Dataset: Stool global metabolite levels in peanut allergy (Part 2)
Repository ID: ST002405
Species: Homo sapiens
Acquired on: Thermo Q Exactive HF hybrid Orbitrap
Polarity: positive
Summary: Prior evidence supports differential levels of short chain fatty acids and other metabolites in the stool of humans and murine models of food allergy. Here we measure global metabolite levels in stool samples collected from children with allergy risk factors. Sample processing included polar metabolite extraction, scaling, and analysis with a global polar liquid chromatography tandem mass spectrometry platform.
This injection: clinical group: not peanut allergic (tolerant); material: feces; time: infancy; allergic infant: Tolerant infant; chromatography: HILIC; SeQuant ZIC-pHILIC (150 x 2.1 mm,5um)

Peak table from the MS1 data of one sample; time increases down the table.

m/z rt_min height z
159.0094 7.60 3.5e5 -
86.0826 7.60 2.4e5 -
136.9984 7.60 2.4e5 -
268.0893 7.60 1.8e5 -
214.0919 7.60 1.7e5 -
246.0388 7.60 1.6e5 -
139.0312 7.60 1.6e5 -
137.0461 7.60 1.4e5 -
154.0854 7.60 1.1e5 -
188.1118 7.60 1.1e5 -
246.1437 7.63 3.0e5 -
114.0668 7.63 2.9e5 -
162.1129 7.63 2.7e5 -
136.9976 7.63 2.6e5 -
123.0555 7.63 1.1e5 -
194.1032 7.63 1.0e5 -
304.1593 7.63 1.0e5 -
221.0914 7.65 7.3e5 -
138.0264 7.65 2.7e5 -
189.0877 7.65 2.4e5 -
131.7701 7.65 2.3e5 -
543.2769 7.65 2.1e5 1
510.2481 7.65 2.0e5 -
133.1330 7.65 2.0e5 -
120.0815 7.65 1.8e5 -
132.4356 7.65 1.7e5 -
405.2268 7.65 1.4e5 -
209.0931 7.65 1.2e5 -
121.0124 7.65 1.1e5 -
154.0539 7.65 1.0e5 -
173.1289 7.68 8.0e5 -
92.1108 7.68 6.8e5 -
204.0870 7.68 5.0e5 -
132.0858 7.68 4.2e5 -
132.0472 7.68 3.9e5 -
138.1161 7.68 3.6e5 -
244.1306 7.68 2.6e5 -
347.1228 7.68 2.4e5 -
247.1048 7.68 1.7e5 -
510.2436 7.68 1.5e5 -
213.0866 7.68 1.3e5 -
130.0865 7.68 1.1e5 -
275.1389 7.68 1.1e5 -
337.1955 7.70 8.8e5 1
221.0930 7.70 8.6e5 -
337.1983 7.70 7.4e5 1
174.1129 7.70 5.5e5 -
228.0834 7.70 4.0e5 -
543.2718 7.70 3.2e5 1
186.0768 7.70 2.8e5 -
110.0716 7.70 1.7e5 -
376.2308 7.70 1.6e5 -
277.1746 7.70 1.2e5 -
353.1897 7.70 1.1e5 -
350.0845 7.70 1.1e5 -
270.0958 7.73 3.4e5 -
132.1567 7.73 2.8e5 -
244.1281 7.73 2.4e5 -
128.0707 7.73 2.4e5 -
449.1916 7.73 2.3e5 -
189.0957 7.73 2.2e5 -
146.9810 7.73 2.2e5 -
232.1190 7.73 2.1e5 -
353.1935 7.73 1.4e5 -
101.0602 7.73 1.2e5 -
340.1736 7.73 1.2e5 -
279.1335 7.73 1.2e5 -
217.0974 7.73 1.1e5 -
240.2061 7.73 1.0e5 -
186.0877 7.76 5.5e5 -
76.0401 7.76 2.9e5 -
274.0906 7.76 2.7e5 -
227.1036 7.76 2.3e5 -
230.1125 7.76 2.1e5 -
232.1168 7.76 2.1e5 -
142.0500 7.76 1.8e5 -
276.1079 7.76 1.8e5 -
215.1035 7.76 1.8e5 -
213.0878 7.76 1.7e5 -
268.0912 7.76 1.7e5 -
232.1304 7.76 1.6e5 -
128.0714 7.76 1.5e5 -
152.0570 7.76 1.4e5 -
156.0770 7.76 1.4e5 -
378.2489 7.76 1.3e5 -
199.0840 7.76 1.2e5 -
339.1533 7.79 6.8e5 -
293.1691 7.79 6.7e5 -
293.1719 7.79 6.3e5 -
294.1196 7.79 5.5e5 -
102.0555 7.79 5.4e5 -
120.0661 7.79 5.2e5 -
152.0710 7.79 5.0e5 -
163.0796 7.79 4.8e5 -
294.1167 7.79 4.7e5 -
292.1011 7.79 4.4e5 -
455.2213 7.79 4.3e5 -
110.0720 7.79 3.7e5 -
270.0986 7.79 3.5e5 -
203.1034 7.79 3.2e5 -
